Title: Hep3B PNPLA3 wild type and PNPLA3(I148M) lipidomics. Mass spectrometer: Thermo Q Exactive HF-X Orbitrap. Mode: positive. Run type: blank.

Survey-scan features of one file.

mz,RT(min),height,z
316.0016,14.24,1.0e5,-
402.3363,14.24,7.9e4,-
485.3555,14.26,1.0e5,-
203.0590,14.26,8.6e4,-
1025.8922,14.27,1.2e5,-
546.5455,14.27,1.0e5,-
260.1856,14.27,9.0e4,-
965.8629,14.27,8.8e4,-
231.1201,14.27,8.0e4,-
726.6112,14.29,1.4e5,-
428.3852,14.29,8.7e4,-
319.2841,14.30,9.6e4,-
218.1387,14.30,8.6e4,-
1005.9171,14.30,7.6e4,-
335.2196,14.32,1.1e5,-
591.5650,14.32,1.0e5,-
293.2101,14.32,8.4e4,-
240.1805,14.32,8.4e4,-
623.4998,14.33,1.1e5,-
630.5050,14.33,8.6e4,-
652.4111,14.33,8.0e4,-
249.1546,14.33,7.9e4,-
430.9136,14.35,1.1e5,-
488.5038,14.35,9.4e4,-
879.6438,14.35,7.5e4,-
214.4909,14.36,9.3e4,-
281.1725,14.36,8.9e4,-
279.1584,14.38,1.2e5,-
271.1692,14.38,7.8e4,-
492.3653,14.39,1.0e5,-
250.1784,14.39,8.6e4,-
280.2634,14.39,7.6e4,-
444.1861,14.42,1.0e5,-
272.2582,14.42,9.4e4,-
689.6404,14.42,8.0e4,-
360.3233,14.42,7.6e4,-
338.2667,14.44,8.2e4,-
996.3090,14.46,1.2e5,-
577.5668,14.46,1.2e5,-
229.1046,14.46,1.1e5,-
265.2161,14.49,9.9e4,-
498.3999,14.50,1.1e5,-
218.1077,14.50,1.1e5,-
243.0194,14.50,9.9e4,-
684.6619,14.50,9.6e4,-
271.1901,14.50,8.8e4,-
1013.9127,14.50,8.2e4,1
253.2159,14.50,8.2e4,-
354.2850,14.50,8.0e4,-
727.6997,14.50,7.6e4,-
203.0590,14.52,9.1e4,-
227.1276,14.52,8.2e4,-
540.4104,14.52,8.0e4,-
596.5988,14.53,9.5e4,-
233.1535,14.53,9.1e4,-
281.1731,14.53,8.3e4,-
377.3028,14.53,8.0e4,-
638.6549,14.56,1.3e5,-
283.2824,14.56,1.1e5,-
1056.9620,14.56,1.1e5,-
372.3471,14.56,1.0e5,-
506.5125,14.56,9.4e4,-
815.7788,14.56,9.3e4,-
425.3658,14.56,9.1e4,-
377.3256,14.56,9.0e4,-
304.1752,14.56,8.9e4,-
539.3115,14.56,8.0e4,-
214.4848,14.58,1.9e5,-
362.9261,14.58,1.4e5,-
492.3643,14.58,1.1e5,-
646.6320,14.58,8.7e4,-
646.5005,14.58,7.7e4,-
727.6421,14.59,1.3e5,-
492.8840,14.59,1.1e5,-
311.2943,14.59,1.0e5,-
239.1274,14.59,8.9e4,-
694.7182,14.61,1.3e5,-
409.3712,14.61,1.2e5,-
774.6708,14.61,1.2e5,-
267.1714,14.61,9.5e4,-
302.7919,14.61,8.8e4,-
308.2425,14.61,8.4e4,-
728.6714,14.62,1.6e5,-
267.1951,14.62,1.4e5,-
684.6395,14.62,1.2e5,-
207.1589,14.62,1.2e5,-
227.1635,14.62,1.2e5,-
327.0779,14.62,1.1e5,-
272.2219,14.62,1.0e5,-
257.1736,14.62,1.0e5,-
399.3081,14.62,9.6e4,-
243.0192,14.62,9.5e4,-
737.5461,14.62,8.1e4,-
216.1593,14.64,1.3e5,-
542.4261,14.64,1.3e5,-
329.1933,14.64,1.3e5,-
817.2148,14.64,1.2e5,-
571.5747,14.64,1.2e5,-
413.3237,14.64,1.1e5,-
675.6225,14.64,1.1e5,-
351.0992,14.64,1.0e5,-
285.1692,14.64,9.5e4,-
648.6484,14.64,8.8e4,-
602.4740,14.64,8.8e4,-
281.2950,14.65,1.9e5,-
341.3161,14.65,1.5e5,-
875.2644,14.65,1.5e5,-
309.3262,14.65,1.5e5,-
833.1484,14.65,1.4e5,-
288.2531,14.65,1.4e5,-
717.6690,14.65,1.2e5,-
383.2039,14.65,1.1e5,-
420.3466,14.65,1.1e5,-
408.3319,14.65,1.1e5,-
549.4812,14.65,1.0e5,-
271.1691,14.65,9.6e4,-
204.1229,14.65,9.4e4,-
443.3344,14.67,1.8e5,-
874.2674,14.67,1.7e5,-
873.2665,14.67,1.7e5,-
839.2994,14.67,1.5e5,-
258.1699,14.67,1.4e5,-
825.2685,14.67,1.3e5,-
684.2027,14.67,1.2e5,-
221.1536,14.67,1.2e5,-
327.2512,14.67,1.1e5,-
470.3503,14.68,1.4e5,-
744.6423,14.68,1.4e5,-
831.7740,14.68,1.2e5,-
784.7285,14.68,1.1e5,2
586.4524,14.68,1.1e5,-
240.1804,14.68,9.8e4,-
246.1334,14.68,9.3e4,-
302.7892,14.68,9.3e4,-
623.5002,14.68,8.8e4,-
815.7778,14.68,7.9e4,-
283.2258,14.70,1.5e5,-
549.5359,14.70,1.4e5,-
448.3370,14.70,1.4e5,-
277.2159,14.70,1.3e5,-
327.2890,14.70,1.0e5,-
503.4935,14.70,1.0e5,-
564.5358,14.70,9.9e4,-
231.1199,14.70,8.1e4,-
316.0014,14.70,8.0e4,-
792.6012,14.71,1.4e5,-
305.1570,14.71,1.1e5,-
711.6471,14.71,1.1e5,-
983.8138,14.71,9.8e4,-
518.2596,14.71,8.7e4,-
303.1798,14.71,7.8e4,-
374.3018,14.73,1.2e5,-
805.6074,14.73,1.2e5,-
386.3269,14.73,8.5e4,-
464.3572,14.73,8.2e4,-
492.3650,14.74,1.2e5,-
608.3870,14.74,1.1e5,-
280.2633,14.74,9.7e4,-
586.4784,14.74,8.5e4,-
705.5904,14.76,1.1e5,-
719.6113,14.76,9.8e4,-
681.6854,14.76,8.4e4,-
255.1582,14.76,8.4e4,-
547.0718,14.77,8.0e4,-
325.2724,14.79,9.5e4,-
1321.3744,14.80,1.3e5,1
1324.3753,14.82,1.5e5,-
280.0965,14.82,1.1e5,-
335.2197,14.82,1.0e5,-
558.4477,14.82,8.7e4,-
648.6480,14.83,9.4e4,-
341.2666,14.84,1.6e5,-
1012.9093,14.84,9.7e4,-
319.2841,14.84,8.7e4,-
243.2067,14.84,7.9e4,-
487.3605,14.86,1.4e5,-
216.1958,14.86,1.2e5,-
751.6331,14.86,1.1e5,-
352.3208,14.86,1.1e5,-
241.2160,14.86,9.4e4,-
293.2100,14.86,9.1e4,-
552.2436,14.86,8.8e4,-
377.3256,14.86,7.9e4,-
710.5190,14.86,7.8e4,-
241.1796,14.89,1.1e5,-
255.2317,14.89,9.4e4,-
281.2108,14.89,7.7e4,-
452.3577,14.92,8.6e4,-
558.4216,14.93,9.5e4,-
327.0780,14.93,9.4e4,-
506.5126,14.95,9.6e4,-
372.3471,14.95,8.8e4,-
701.6909,14.96,7.6e4,-
253.1795,14.98,1.1e5,-
200.0957,14.98,1.1e5,-
291.2722,14.98,1.1e5,-
721.5067,14.98,1.0e5,-
727.6418,14.98,8.3e4,-
302.1961,14.99,1.2e5,-
255.1952,14.99,1.2e5,-
